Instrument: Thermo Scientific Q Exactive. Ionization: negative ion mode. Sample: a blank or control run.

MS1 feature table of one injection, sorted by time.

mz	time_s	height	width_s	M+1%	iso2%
140.909	922	8.7e4	3	-	-
265.074	922	3.2e5	7	-	-
96.999	922	3.2e5	8	-	-
129.092	922	1.6e5	157	-	-
516.950	922	1.5e5	2	-	-
197.093	922	9.6e4	3	-	-
87.008	922	4.3e4	3	-	-
352.212	922	2.3e5	8	-	-
222.030	922	1.9e5	3	-	-
136.991	922	1.3e5	8	-	-
257.015	922	1.2e5	2	-	-
434.947	922	1.2e5	2	-	-
494.994	922	4.9e4	6	-	-
424.898	923	2.6e5	12	-	-
552.927	923	5.0e4	9	-	-
268.942	923	3.9e4	2	-	-
235.181	923	1.6e5	8	-	-
330.988	923	8.2e4	2	-	-
426.960	923	4.5e4	2	-	-
283.264	923	2.2e5	137	-	-
258.986	923	1.7e5	17	-	-
123.056	923	6.8e4	2	-	-
261.110	923	4.4e4	8	-	-
402.916	924	3.0e5	16	-	-
278.986	924	1.1e5	10	-	-
256.236	924	8.9e4	2	-	-
260.892	924	2.5e5	34	-	-
96.939	924	3.0e5	9	-	-
152.035	924	1.0e5	53	-	-
343.982	924	9.3e4	7	-	-
494.969	924	4.3e4	4	-	-
304.939	925	2.8e5	17	-	-
180.976	925	1.9e5	19	-	-
352.945	925	1.2e5	16	-	-
278.931	925	1.0e5	2	-	-
185.154	925	4.4e4	3	-	-
283.022	925	4.2e4	4	-	-
127.040	925	3.9e4	3	-	-
754.946	925	3.7e4	2	-	-
533.948	925	3.6e4	2	-	-
286.973	925	4.0e5	18	-	-
178.895	925	1.3e5	20	-	-
117.055	925	7.0e4	3	-	-
322.000	925	4.6e4	3	-	-
545.971	925	4.1e4	2	-	-
380.934	926	3.1e5	17	-	-
320.913	926	2.9e5	19	-	-
158.988	926	1.4e5	32	-	-
156.004	926	8.1e4	2	-	-
248.996	926	3.7e4	3	-	-
156.997	926	1.3e5	34	-	-
516.950	926	1.2e5	5	-	-
225.168	926	1.1e5	4	-	-
167.065	926	9.4e4	5	-	-
320.047	926	8.1e4	2	-	-
470.924	926	8.0e4	3	-	-
426.934	926	7.7e4	2	-	-
116.071	926	1.2e5	156	-	-
146.024	926	9.5e4	6	-	-
280.921	926	9.5e4	3	-	-
306.918	926	6.4e4	1	-	-
342.895	927	2.8e5	16	-	-
78.981	927	1.4e5	16	-	-
144.024	927	1.3e5	11	-	-
232.979	927	8.2e4	4	-	-
98.974	927	2.0e5	1	-	-
99.037	927	9.3e4	14	-	-
113.024	927	6.7e4	4	-	-
262.954	927	6.7e4	5	-	-
369.980	927	6.5e4	4	-	-
126.950	927	4.2e4	2	-	-
283.028	927	1.4e5	41	-	-
135.971	927	9.0e4	4	-	-
344.958	927	8.4e4	4	-	-
304.849	928	1.6e5	4	-	-
293.999	928	9.4e4	4	-	-
151.060	928	6.2e4	4	-	-
386.778	928	5.4e4	4	-	-
282.803	928	4.7e4	2	-	-
125.993	928	4.2e4	3	-	-
96.938	928	3.0e5	4	-	-
235.953	928	1.5e5	9	-	-
388.921	928	7.6e4	5	-	-
118.030	928	5.7e4	5	-	-
98.974	928	2.2e5	2	-	-
150.002	928	9.0e4	74	-	-
365.031	928	6.8e4	3	-	-
154.947	928	2.3e5	12	-	-
238.910	928	1.9e5	30	-	-
82.003	928	1.8e5	6	-	-
278.000	928	1.7e5	8	-	-
158.126	928	6.2e4	7	-	-
355.977	928	6.1e4	3	-	-
313.930	929	6.8e4	5	-	-
250.144	929	5.2e4	2	-	-
204.970	929	4.1e5	23	-	-
162.940	929	8.9e4	6	-	-
94.972	929	6.8e4	2	-	-
360.935	929	5.7e4	4	-	-
97.000	929	3.7e5	5	-	-
95.025	929	9.7e4	6	-	-
196.025	929	4.9e4	6	-	-
240.947	930	1.6e5	20	-	-
304.856	930	1.1e5	2	-	-
140.798	930	6.2e4	5	-	-
101.010	930	5.1e4	4	-	-
179.976	930	2.9e5	31	-	-
222.915	930	2.9e5	7	-	-
141.966	930	1.7e5	7	-	-
148.970	930	9.0e4	6	-	-
154.928	930	6.5e4	23	-	-
101.981	930	3.8e5	7	-	-
220.899	930	1.1e5	12	-	-
80.963	930	9.7e4	3	-	-
119.947	930	9.1e4	2	-	-
100.004	930	6.2e4	5	-	-
131.071	930	5.3e4	5	-	-
302.968	930	5.1e4	8	-	-
157.993	931	8.9e4	5	-	-
225.994	931	4.4e4	9	-	-
105.989	931	4.0e5	10	-	-
96.938	931	3.5e5	6	-	-
115.920	931	1.1e5	21	-	-
132.923	931	8.5e4	3	-	-
199.170	932	1.4e5	85	-	-
145.970	932	1.0e5	15	-	-
548.014	932	5.7e4	4	-	-
223.124	932	2.0e5	6	-	-
111.020	932	1.3e5	7	-	-
256.236	932	7.8e4	12	-	-
144.044	932	4.8e4	3	-	-
116.934	932	4.8e4	4	-	-
670.906	932	4.2e4	3	-	-
237.952	932	8.3e4	4	-	-
305.189	932	8.4e4	5	-	-
173.957	932	5.8e4	7	-	-
492.906	932	5.2e4	2	-	-
248.973	932	4.4e4	2	-	-
100.985	933	1.1e5	23	-	-
270.942	933	9.6e4	25	-	-
126.950	933	7.1e4	11	-	-
276.949	933	6.6e4	12	-	-
302.902	933	5.7e4	5	-	-
155.063	933	4.6e4	33	-	-
410.903	933	4.2e4	1	-	-
193.108	933	3.7e4	4	-	-
229.009	933	5.5e4	2	-	-
162.960	933	5.3e4	21	-	-
462.936	933	5.0e4	4	-	-
183.004	933	4.7e4	6	-	-
172.957	933	3.9e5	15	-	-
99.925	933	1.6e5	9	-	-
169.087	933	7.5e4	150	-	-
148.970	933	5.7e4	6	-	-
162.893	933	3.8e4	2	-	-
178.897	934	9.8e4	4	-	-
157.087	934	9.5e4	148	-	-
117.928	934	3.4e5	10	7	-
114.934	934	1.9e5	7	-	-
82.003	934	1.4e5	2	-	-
135.971	934	6.6e4	4	-	-
137.024	934	5.7e4	22	-	-
200.023	934	4.6e4	3	-	-
140.008	934	4.5e4	10	-	-
142.075	934	1.2e5	7	-	-
195.905	934	1.2e5	8	-	-
179.049	934	9.6e4	15	-	-
160.935	934	7.0e4	8	-	-
192.911	934	5.5e4	3	-	-
239.059	934	4.2e4	2	-	-
140.966	935	3.7e5	3	-	-
118.926	935	8.8e4	7	-	-
164.957	935	5.5e4	13	-	-
99.038	935	6.9e4	7	-	-
94.030	935	5.3e4	6	-	-
151.060	935	5.1e4	5	-	-
85.999	935	3.8e5	12	-	-
130.087	935	1.9e5	65	-	-
159.939	935	5.7e4	7	-	-
136.962	935	5.6e4	8	-	-
166.993	935	3.7e4	4	-	-
158.939	936	4.3e5	19	-	-
72.009	936	5.2e4	2	-	-
97.000	936	3.8e5	3	-	-
111.020	936	1.4e5	22	-	-
106.041	936	8.5e4	4	-	-
185.154	936	7.7e4	47	-	-
375.178	936	6.9e4	3	-	-
96.009	936	4.4e4	3	-	-
283.022	936	4.3e4	3	-	-
185.118	936	4.2e4	5	-	-
130.051	936	4.0e4	2	-	-
82.003	936	9.6e4	2	-	-
93.034	936	6.9e4	143	-	-
136.040	936	5.0e4	3	-	-
213.185	936	4.5e4	2	-	-
85.999	937	4.2e5	4	-	-
89.024	937	3.3e5	21	-	-
116.972	937	3.1e5	5	-	-
115.076	937	2.2e5	53	-	-
166.050	937	4.4e4	10	-	-
112.040	937	4.4e4	2	-	-
98.974	937	2.6e5	5	-	-
171.139	937	2.3e5	159	-	-
144.024	937	8.4e4	10	-	-
127.040	937	5.4e4	3	-	-
456.845	937	3.6e4	3	-	-
88.004	937	4.1e4	2	-	-
155.032	938	5.2e4	2	-	-
160.892	938	3.8e4	2	-	-
96.939	938	4.1e5	2	-	-
78.937	938	1.4e5	5	-	-
233.154	938	1.0e5	98	-	-
365.030	938	5.2e4	3	-	-
157.011	938	3.8e4	3	-	-
78.981	938	1.4e5	2	-	-
447.966	938	4.6e4	2	-	-
214.939	938	4.5e4	2	-	-
97.000	939	3.9e5	2	-	-
140.798	939	4.3e4	6	-	-
92.034	939	4.2e4	4	-	-
141.234	939	3.6e4	2	-	-
96.938	940	3.9e5	3	-	-
186.103	940	1.3e5	45	-	-
222.912	940	1.2e5	5	-	-
434.947	940	5.5e4	3	-	-
96.999	940	3.4e5	2	-	-
82.003	940	1.2e5	3	-	-
119.035	940	1.1e5	9	-	-
115.040	941	3.5e5	5	-	-
154.940	941	3.8e4	6	-	-
227.086	941	3.7e4	24	-	-
116.972	941	2.2e5	3	-	-
137.027	941	4.7e4	8	-	-
98.975	941	4.3e4	7	-	-
96.939	942	3.9e5	2	-	-
78.982	942	1.2e5	1	-	-
89.024	942	3.1e5	7	-	-
144.975	942	7.2e4	22	-	-
306.918	942	5.6e4	12	-	-
262.954	942	4.5e4	2	-	-
82.003	942	9.4e4	3	-	-
96.999	943	4.1e5	3	-	-
85.999	943	4.1e5	94	-	-
544.856	943	3.9e4	2	-	-
118.030	943	5.2e4	3	-	-
158.925	943	4.7e4	3	-	-
94.972	944	6.4e4	17	-	-
221.154	944	4.3e4	4	-	-
141.123	944	4.1e4	7	-	-
160.892	944	4.1e4	4	-	-
134.973	944	3.7e4	3	-	-
138.020	944	3.9e5	2	-	-
112.040	944	4.5e4	2	-	-
144.110	944	4.0e4	3	-	-
116.972	945	2.0e5	3	-	-
118.951	945	9.3e4	41	-	-
134.047	945	4.4e5	8	-	-
151.039	945	9.0e4	151	-	-
116.934	945	5.6e4	81	-	-
284.267	945	4.1e4	9	-	-
256.950	945	4.0e4	3	-	-
178.897	945	7.8e4	5	-	-
71.013	945	5.9e4	46	-	-
155.027	945	4.7e4	10	-	-
99.038	945	4.4e4	5	-	-
82.003	946	7.0e4	4	-	-
248.973	946	3.6e4	2	-	-
78.981	946	1.4e5	5	-	-
140.985	946	5.7e4	2	-	-
118.926	947	5.1e4	2	-	-
185.118	947	3.7e4	4	-	-
171.019	948	4.2e4	2	-	-
254.960	948	4.3e4	2	-	-
96.938	948	4.1e5	3	-	-
78.936	948	1.4e5	11	-	-
76.970	948	1.4e5	4	-	-
80.963	949	9.2e4	35	-	-
82.003	949	6.4e4	4	-	-
106.041	949	8.1e4	3	-	-
97.000	949	4.1e5	3	-	-
78.981	949	1.4e5	5	-	-
119.035	949	9.3e4	3	-	-
179.049	949	7.1e4	10	-	-
126.951	949	4.5e4	10	-	-
76.970	950	1.5e5	4	-	-
140.959	950	5.3e4	4	-	-
140.985	950	4.4e4	4	-	-
129.055	951	1.8e5	38	-	-
89.024	951	3.3e5	6	-	-
149.024	951	7.0e4	54	-	-
141.066	951	6.1e4	2	-	-
119.035	952	9.6e4	2	-	-
132.923	952	3.7e4	10	-	-
78.982	952	1.3e5	3	-	-
588.904	952	5.0e4	6	-	-
162.893	952	4.6e4	3	-	-
209.154	952	3.9e4	11	-	-
134.047	952	4.0e5	2	-	-
101.024	953	1.9e5	40	-	-
96.939	953	4.2e5	5	-	-
78.936	953	1.4e5	3	-	-
178.896	953	6.2e4	6	-	-
222.914	953	4.3e4	4	-	-
126.859	953	3.8e4	4	-	-
89.024	953	3.3e5	5	-	-
96.999	953	2.4e5	3	-	-
211.882	953	3.6e4	17	-	-
114.936	954	1.1e5	93	-	-
123.902	954	7.5e4	52	-	-
179.047	954	5.5e4	4	-	-
468.945	954	3.9e4	2	-	-
122.024	954	4.9e4	24	-	-
76.970	955	1.6e5	15	-	-
484.835	955	4.7e4	14	-	-
134.894	956	2.7e5	4	-	-
141.967	956	5.6e4	8	-	-
126.860	956	3.9e4	8	-	-
116.972	956	1.4e5	14	-	-
78.981	956	1.4e5	2	-	-
78.936	956	1.3e5	5	-	-
225.124	956	3.8e4	18	-	-
100.985	957	6.8e4	15	-	-
78.981	958	1.4e5	4	-	-
352.212	958	3.6e4	7	-	-
141.072	958	4.4e5	3	-	-
112.985	958	9.9e4	144	-	-
178.897	959	4.3e4	8	-	-
74.024	959	4.0e4	16	-	-
122.033	959	1.5e5	35	-	-
134.895	959	2.5e5	3	-	-
101.060	959	1.9e5	21	-	-
188.905	960	8.6e4	43	-	-
236.105	960	5.2e4	131	-	-
179.050	960	4.5e4	3	-	-
74.024	960	4.3e4	6	-	-
544.772	961	3.6e4	5	-	-
97.000	962	4.2e5	12	-	-
221.154	962	4.6e4	35	-	-
135.895	962	6.4e4	4	-	-
96.938	963	4.0e5	3	-	-
78.936	963	1.4e5	4	-	-
119.035	963	1.2e5	16	-	-
113.024	963	5.1e4	4	-	-
97.000	964	4.3e5	1	-	-
78.981	964	1.5e5	5	-	-
96.940	964	2.1e5	1	-	-
97.001	965	3.2e5	1	-	-
582.812	965	3.7e4	18	-	-
106.041	966	4.3e4	2	-	-
134.047	966	4.1e5	9	-	-
97.000	967	4.4e5	1	-	-
141.067	967	7.5e4	4	-	-
127.040	967	5.0e4	126	-	-
522.790	967	4.2e4	19	-	-
560.830	967	3.6e4	2	-	-
129.055	968	1.9e5	37	-	-
179.050	968	4.1e4	6	-	-
426.022	968	4.7e4	15	-	-
462.854	969	6.2e4	28	-	-
500.809	969	7.8e4	28	-	-
235.953	969	5.7e4	22	-	-
171.102	970	8.5e4	154	-	-
418.890	970	7.3e4	31	-	-
278.000	970	6.5e4	7	-	-
358.869	970	1.3e5	47	-	-
76.970	970	1.3e5	6	-	-
440.872	970	9.6e4	35	-	-
116.972	970	8.8e4	14	-	-
78.981	971	1.9e5	13	-	-
96.938	971	2.2e5	4	-	-
217.003	971	1.6e5	140	-	-
478.827	971	1.3e5	30	-	-
380.851	971	6.7e4	29	-	-
356.171	971	4.4e4	9	-	-
98.972	972	1.1e5	24	-	-
505.987	972	1.1e5	44	16	-
87.008	972	9.0e4	34	-	-
620.769	972	7.1e4	11	-	-
101.024	972	2.0e5	7	-	-
133.014	973	3.8e5	53	-	-
78.936	973	1.9e5	1	-	-
161.913	973	6.2e4	12	-	-
696.764	974	5.1e4	25	-	-
115.003	974	3.6e4	21	-	-
78.936	974	2.0e5	2	-	-
117.019	974	8.9e4	140	-	-
78.981	975	2.1e5	3	-	-
76.970	975	1.2e5	6	-	-
72.993	975	1.1e5	40	-	-
135.971	975	4.5e4	22	-	-
122.033	975	1.6e5	118	-	-
134.047	976	4.2e5	6	-	-
156.998	976	9.7e4	4	-	-
226.830	977	1.3e5	10	-	-
174.934	977	4.7e4	17	-	-
136.891	977	1.6e5	31	-	-
117.055	977	5.6e4	136	-	-
272.883	977	6.3e4	10	-	-
598.786	978	9.9e4	27	-	-
